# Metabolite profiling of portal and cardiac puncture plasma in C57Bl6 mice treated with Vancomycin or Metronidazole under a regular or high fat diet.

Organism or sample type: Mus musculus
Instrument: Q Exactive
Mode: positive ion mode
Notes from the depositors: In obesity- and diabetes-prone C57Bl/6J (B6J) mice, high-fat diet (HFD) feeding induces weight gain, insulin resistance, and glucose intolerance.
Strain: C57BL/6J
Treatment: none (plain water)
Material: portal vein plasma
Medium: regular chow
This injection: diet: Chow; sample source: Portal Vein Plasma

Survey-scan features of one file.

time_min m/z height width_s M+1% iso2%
7.30 78.173 8.6e5 4 - -
7.30 184.072 6.0e5 13 - -
7.30 78.284 3.6e5 2 - -
7.30 78.283 2.4e5 2 - -
7.30 236.163 2.3e5 3 14 -
7.30 443.295 2.0e5 3 33 -
7.31 78.172 5.7e5 4 - -
7.31 719.564 2.6e5 4 - -
7.33 780.452 2.3e5 4 37 10
7.33 357.233 2.1e5 4 28 -
7.33 689.553 1.2e6 4 46 12
7.33 399.243 1.0e6 3 40 -
7.34 117.110 5.1e5 4 - -
7.34 98.096 3.3e5 4 7 -
7.35 85.076 2.3e5 3 - -
7.35 675.537 2.0e5 3 44 -
7.35 793.537 5.5e5 6 49 12
7.35 401.721 2.8e5 2 35 -
7.36 726.554 1.4e6 7 25 -
7.36 723.534 8.0e5 2 51 -
7.36 102.127 2.0e6 7 - -
7.36 711.535 8.9e5 2 41 9
7.37 217.103 5.7e5 12 - -
7.37 232.114 2.9e6 3 8 -
7.37 697.519 3.3e5 3 43 -
7.37 294.929 1.9e5 2 - -
7.38 403.052 3.6e5 2 - -
7.38 210.132 2.5e5 3 - -
7.39 736.851 2.1e6 6 20 -
7.39 567.888 1.5e6 6 48 -
7.39 90.973 6.2e5 5 - -
7.39 90.972 4.2e5 3 - -
7.39 78.094 3.5e5 6 - -
7.39 270.975 3.4e5 5 - -
7.39 635.372 3.0e5 4 - -
7.39 85.648 2.5e5 6 - -
7.40 704.861 4.5e5 6 - -
7.40 500.902 7.5e5 6 - -
7.40 157.083 2.5e5 1 - -
7.41 668.864 1.7e6 5 - -
7.41 236.070 1.5e6 6 - -
7.41 771.847 1.1e6 6 - -
7.41 771.345 7.1e5 5 10 -
7.41 703.358 6.4e5 5 - -
7.41 185.114 4.1e5 6 - -
7.41 70.540 4.0e5 6 - -
7.41 70.539 2.4e5 6 - -
7.41 78.092 2.2e5 5 - -
7.41 202.179 5.7e5 4 - -
7.41 188.088 5.7e5 4 - -
7.41 199.989 3.2e5 7 - -
7.41 372.043 1.9e5 3 - -
7.42 363.927 2.5e6 7 33 -
7.42 132.002 1.6e6 7 - -
7.42 135.002 7.3e5 6 - -
7.42 703.860 1.2e6 6 - -
7.42 737.352 5.7e5 6 - -
7.42 92.980 5.3e5 6 - -
7.42 630.442 3.9e5 5 53 -
7.43 159.966 1.7e6 7 - -
7.43 432.915 1.1e6 6 - -
7.44 91.979 1.5e6 7 - -
7.44 669.366 4.7e5 5 41 -
7.44 772.848 3.7e5 6 - -
7.44 203.222 2.3e5 3 - -
7.44 237.073 2.2e5 5 - -
7.44 499.902 1.9e6 6 - -
7.44 105.042 7.2e5 6 - -
7.44 160.967 6.2e5 7 - -
7.44 600.878 3.7e5 3 - -
7.44 277.096 1.9e5 3 - -
7.45 146.092 6.2e5 3 - -
7.45 226.962 1.3e6 1 - -
7.45 101.003 3.0e5 6 - -
7.46 214.968 1.9e5 2 - -
7.46 608.461 2.0e5 5 - -
7.47 261.129 2.9e5 6 - -
7.47 164.067 2.4e5 4 - -
7.48 299.104 2.0e5 3 - -
7.49 173.077 8.2e5 5 - -
7.49 72.080 6.0e5 1 - -
7.49 628.426 2.8e5 2 - -
7.49 262.066 2.3e5 3 - -
7.49 780.543 2.3e5 3 - -
7.49 616.426 1.9e5 2 39 -
7.49 145.108 1.4e6 3 8 -
7.49 118.122 2.9e5 4 - -
7.50 126.136 4.9e5 1 - -
7.50 242.924 2.8e5 4 - -
7.51 104.106 2.4e6 3 - -
7.51 102.127 2.0e6 1 - -
7.51 379.246 2.5e5 3 - -
7.51 423.734 1.9e5 4 43 -
7.52 366.010 7.8e5 3 - -
7.52 433.997 7.6e5 3 12 -
7.52 501.984 5.6e5 3 13 -
7.52 142.085 3.1e5 8 - -
7.52 569.971 2.7e5 3 - -
7.52 118.080 2.1e5 3 - -
7.52 437.083 4.6e5 3 - -
7.52 573.057 2.3e5 3 - -
7.52 606.445 2.2e5 4 46 -
7.53 230.036 2.2e6 3 7 -
7.53 580.429 1.0e6 3 35 8
7.53 261.143 5.9e5 3 14 -
7.53 505.070 3.3e5 3 17 -
7.53 81.017 3.3e5 15 - -
7.53 644.129 2.1e5 2 - -
7.53 283.124 2.0e5 3 - -
7.53 80.131 2.4e6 1 - -
7.53 369.096 1.8e6 3 13 -
7.53 301.109 1.8e6 3 11 -
7.53 421.256 8.0e5 4 53 -
7.53 602.411 5.8e5 3 36 -
7.53 440.169 5.1e5 3 17 -
7.53 222.147 3.0e5 3 20 -
7.53 508.156 2.4e5 2 25 -
7.53 100.075 1.9e5 15 - -
7.53 758.562 3.4e5 6 - -
7.53 119.083 2.5e5 3 - -
7.53 203.076 2.3e5 3 - -
7.53 576.143 2.3e5 2 - -
7.54 306.073 6.9e5 4 8 -
7.54 377.146 5.9e5 3 15 -
7.54 141.065 4.9e5 3 12 -
7.54 174.123 3.0e5 5 - -
7.54 178.992 2.7e5 8 - -
7.54 178.023 2.3e5 3 - -
7.54 159.112 1.9e5 3 - -
7.55 309.159 5.6e5 3 - -
7.55 125.129 4.7e5 3 - -
7.55 238.086 3.9e5 4 - -
7.55 572.366 3.0e5 3 38 -
7.55 448.219 2.6e5 3 20 -
7.55 130.085 1.6e6 4 8 -
7.56 550.384 3.6e5 4 34 -
7.56 206.043 2.9e5 25 - -
7.57 119.089 2.3e6 2 - -
7.57 600.396 1.9e5 3 33 -
7.57 658.304 8.0e5 3 32 10
7.57 578.414 3.7e5 3 35 -
7.57 729.376 2.4e5 2 - -
7.58 164.929 2.4e6 1 - -
7.58 102.127 2.3e6 2 - -
7.58 118.122 1.6e6 1 - -
7.58 148.096 1.4e6 6 - -
7.58 402.169 7.1e5 3 18 -
7.58 606.291 5.0e5 2 29 -
7.58 571.354 3.3e5 4 - -
7.58 151.096 2.7e5 10 - -
7.59 135.101 2.3e5 16 - -
7.59 146.117 2.1e5 8 - -
7.59 380.187 3.0e6 4 16 3
7.59 173.020 1.4e6 4 - -
7.59 195.002 7.2e5 4 - -
7.59 574.380 6.2e5 4 33 4
7.59 216.983 5.1e5 4 - -
7.59 245.074 4.8e5 15 - -
7.60 232.916 7.3e5 5 - -
7.60 300.902 2.1e5 3 - -
7.60 284.887 3.1e5 4 - -
7.61 548.369 4.7e5 4 42 -
7.61 98.984 2.6e5 5 - -
7.61 115.122 2.0e5 12 - -
7.61 103.130 1.9e5 14 - -
7.62 260.184 1.5e6 3 13 -
7.62 195.122 4.4e5 11 - -
7.62 382.863 2.0e5 3 - -
7.62 162.075 9.5e5 1 - -
7.62 262.905 9.2e5 3 - -
7.62 130.122 8.3e5 4 9 -
7.62 124.937 4.2e5 4 - -
7.62 183.974 2.9e5 4 - -
7.62 240.923 2.0e5 4 - -
7.63 566.318 2.5e6 3 30 -
7.63 128.106 4.3e5 2 10 -
7.63 116.106 2.5e5 3 - -
7.64 100.111 2.1e5 14 - -
7.64 145.169 2.0e5 10 - -
7.64 162.075 2.0e6 1 7 -
7.64 144.981 2.1e5 8 - -
7.65 396.161 4.0e5 2 17 5
7.65 139.122 2.8e5 10 - -
7.65 278.879 2.7e5 2 - -
7.65 572.366 2.1e5 2 30 -
7.65 144.065 1.9e5 4 - -
7.65 128.106 5.3e5 2 8 -
7.65 248.889 2.9e5 2 - -
7.66 582.291 3.0e6 2 - -
7.66 538.384 2.0e6 3 31 7
7.66 180.903 1.4e6 2 - -
7.66 550.384 1.3e6 3 29 -
7.66 242.924 5.2e5 2 - -
7.66 443.269 3.6e5 3 39 -
7.66 590.355 2.8e5 2 31 -
7.66 158.921 1.8e6 2 - -
7.66 124.922 9.4e5 1 - -
7.66 264.863 3.6e5 2 - -
7.66 628.293 3.0e5 2 29 -
7.66 196.877 2.0e6 2 - -
7.66 106.950 6.2e5 2 - -
7.66 189.051 3.0e5 4 - -
7.66 198.875 2.8e5 2 - -
7.66 348.824 2.2e5 2 - -
7.67 258.897 1.3e6 2 4 16
7.67 280.837 6.1e5 2 - -
7.67 167.153 4.4e5 20 - -
7.67 233.077 4.0e5 6 10 -
7.67 342.858 3.1e5 2 - -
7.67 510.353 2.1e5 3 43 -
7.67 644.268 4.8e5 2 26 -
7.67 588.338 4.3e5 3 34 -
7.67 364.797 4.1e5 2 - -
7.67 426.819 3.5e5 3 - -
7.67 277.103 2.1e5 6 - -
7.68 190.911 2.9e6 6 2 15
7.68 214.849 9.6e5 4 - -
7.68 576.338 7.7e5 3 30 9
7.68 176.893 4.9e5 3 - -
7.68 464.199 3.4e5 3 50 -
7.68 510.780 3.0e5 2 - -
7.68 453.734 2.8e5 4 37 -
7.68 448.759 2.5e5 2 - -
7.68 276.869 1.5e6 5 5 -
7.68 296.811 9.0e5 4 - -
7.68 581.279 2.3e5 4 - -
7.69 358.832 1.5e6 5 5 32
7.69 382.769 2.5e5 3 - -
7.69 548.694 1.9e5 3 - -
7.69 380.771 7.4e5 4 - -
7.69 79.989 3.9e5 5 - -
7.69 612.711 3.1e5 3 - -
7.70 374.806 2.7e6 3 6 -
7.70 442.793 1.5e6 5 - -
7.70 526.754 1.3e6 4 9 50
7.70 710.647 7.7e5 3 11 67
7.70 580.276 6.8e5 4 - -
7.70 610.713 5.5e5 4 - -
7.70 210.881 4.6e5 4 - -
7.70 794.608 3.9e5 3 - -
7.70 464.733 3.4e5 3 - -
7.70 298.809 2.9e5 4 - -
7.70 780.632 1.9e5 4 - -
7.70 626.687 1.2e6 3 11 59
7.70 444.791 6.3e5 4 - -
7.70 694.673 4.4e5 4 - -
7.70 462.763 3.9e5 3 - -
7.70 778.634 3.3e5 3 - -
7.70 796.606 3.0e5 3 - -
7.70 632.654 1.8e5 3 - -
7.71 252.044 9.3e5 5 15 -
7.71 126.920 4.8e5 4 - -
7.71 696.672 2.9e5 3 - -
7.71 376.803 1.1e6 3 - -
7.71 546.724 4.9e5 3 - -
7.71 690.250 4.1e5 4 - -
7.71 105.110 1.3e6 7 - -
7.71 294.841 1.0e6 4 - -
7.71 644.249 2.9e5 2 43 -
7.71 275.875 2.8e5 5 - -
7.72 730.243 1.3e6 3 33 25
7.72 726.212 7.0e5 3 33 20
7.72 548.369 3.2e5 4 - -
7.72 586.323 3.0e5 3 36 -
7.72 126.136 2.7e5 4 - -
7.73 642.251 2.1e6 4 34 -
7.73 130.122 1.1e6 6 - -
7.73 184.072 4.3e5 5 - -
7.73 86.096 1.1e6 7 - -
7.73 714.269 3.3e5 5 40 -
7.73 649.284 2.4e5 2 - -
7.74 630.309 7.9e5 4 24 -
7.74 702.212 2.2e5 3 - -
7.74 131.090 1.9e5 3 - -
7.75 618.252 9.2e5 4 28 15
7.75 584.307 8.7e5 4 36 -
7.75 279.936 5.7e5 3 - -
7.75 130.086 5.4e5 2 - -
7.75 363.897 4.6e5 3 - -
7.75 447.858 2.1e5 2 - -
7.75 710.238 2.0e5 3 - -
7.75 261.926 8.6e5 3 4 29
7.75 345.887 4.4e5 3 - -
7.75 666.252 4.5e5 4 43 -
7.75 556.276 3.1e5 4 - -
7.75 728.228 2.7e5 2 31 -
7.75 537.294 1.9e5 3 - -
7.76 223.971 1.9e6 3 5 12
7.76 347.923 3.4e5 3 - -
7.76 650.278 2.4e5 3 - -
7.76 247.127 2.2e5 3 - -
7.76 263.963 2.1e5 3 - -
7.76 644.268 9.8e5 3 35 -
7.76 329.913 3.1e5 3 - -
7.77 130.049 1.6e6 3 5 -
7.77 180.002 1.3e6 3 9 7
7.77 566.317 5.5e5 3 32 -
7.77 102.054 1.0e6 3 4 -
7.77 207.997 7.5e5 3 - -
7.77 628.294 5.3e5 3 37 -
7.77 245.952 5.1e5 3 - -
7.77 104.070 3.3e5 4 - -
7.77 84.044 2.4e5 4 - -
7.78 548.308 1.5e6 3 28 10
7.78 130.086 5.6e5 5 - -
7.78 158.921 3.7e5 5 - -
7.79 102.054 9.1e5 1 - -
7.79 580.276 7.7e5 3 28 -
7.79 532.277 3.3e5 3 29 -
7.79 532.334 2.8e5 3 34 -
7.79 282.117 3.8e5 3 - -
7.79 242.924 2.4e5 3 - -
7.79 180.903 2.0e5 3 - -
7.80 106.049 1.2e6 1 - -
7.80 150.112 5.4e5 3 - -
7.81 246.168 1.7e6 5 - -
7.81 626.277 5.8e5 3 29 -
7.81 561.293 2.4e5 3 - -
7.81 376.205 2.2e5 2 - -
7.81 181.961 4.5e5 3 - -
7.82 165.987 4.1e5 5 - -
7.82 536.291 2.3e6 5 - -
7.82 118.085 1.4e6 6 8 -
7.82 610.304 2.2e5 3 - -
7.82 130.082 1.9e5 5 - -
7.83 128.106 6.8e5 6 - -
7.83 508.337 5.6e5 5 - -
7.83 88.039 2.5e5 4 - -
7.83 247.171 3.2e5 3 - -
7.83 86.096 9.8e5 3 6 -
7.83 602.279 8.2e5 6 32 8
7.84 478.324 8.5e5 2 - -
7.84 537.294 6.5e5 5 19 -
7.84 510.389 4.0e5 4 40 -
7.84 124.082 8.3e5 4 - -
7.84 124.333 1.9e5 4 - -
7.85 586.305 7.2e5 5 - -
7.85 509.340 2.1e5 2 - -
7.85 599.435 1.9e5 3 - -
7.85 777.979 1.9e5 2 92 -
7.85 479.330 2.7e5 2 - -
7.85 766.481 2.0e5 3 - -
7.86 150.013 2.5e5 5 - -
7.86 465.283 3.7e5 5 58 -
7.87 540.362 4.5e5 3 37 -
7.87 587.308 2.5e5 3 - -
7.87 765.980 2.3e5 3 - -
7.87 391.281 2.0e5 22 28 -
7.88 508.373 6.5e5 4 28 -
7.88 245.148 3.2e5 4 - -
7.88 120.101 1.3e6 2 - -
7.88 116.106 2.9e5 5 - -
7.89 90.054 5.0e5 1 - -
7.89 102.127 1.8e6 8 - -
7.90 580.240 3.8e5 4 24 33
7.91 90.976 4.5e5 14 - -
7.91 86.908 5.2e5 5 - -
7.91 189.051 2.2e5 11 - -
7.92 482.321 2.3e6 4 25 4
7.92 84.911 1.4e6 3 - -
7.92 532.277 1.2e6 4 30 -
7.93 102.127 2.2e6 5 - -
7.93 203.121 2.7e5 6 - -
7.93 520.277 7.2e5 3 25 -
7.93 142.947 1.9e5 10 - -
7.94 516.303 8.4e5 5 26 -
7.94 504.303 4.3e5 3 29 -
7.94 522.353 2.6e5 6 - -
7.94 562.323 2.1e5 5 - -
7.94 645.320 2.0e5 4 34 -
7.94 344.981 1.9e5 3 - -
7.95 120.101 1.3e6 1 - -
7.95 84.911 9.7e5 2 - -
7.95 91.058 7.6e5 2 15 -
7.95 629.346 5.4e5 3 32 -
7.95 329.007 4.5e5 3 7 8
7.95 155.081 2.5e5 3 7 -
7.95 149.992 1.7e6 4 4 9
7.95 165.966 7.9e5 3 5 14
7.95 348.068 7.6e5 6 - -
7.95 372.049 4.8e5 3 13 8
7.96 482.357 3.0e6 3 26 5
7.96 504.339 1.1e6 3 29 4
7.96 356.075 1.0e6 3 10 -
7.96 520.314 8.5e5 3 33 8
7.96 245.047 4.4e5 3 - -
7.96 261.020 2.7e5 3 - -
7.96 120.101 1.5e6 2 6 -
7.96 313.033 4.7e5 3 11 -
7.96 615.367 2.9e5 3 37 -
7.97 138.054 1.3e6 1 - -
7.97 506.261 9.3e5 3 28 9
7.97 490.287 9.0e5 3 25 -
7.97 550.288 3.6e5 3 28 8
7.98 468.305 2.2e6 3 24 4
7.98 512.332 7.5e5 4 23 5
7.98 534.313 3.4e5 3 30 -
7.98 601.316 1.8e5 2 29 -
8.00 131.117 5.0e5 3 7 -
8.00 355.279 8.2e5 4 16 -
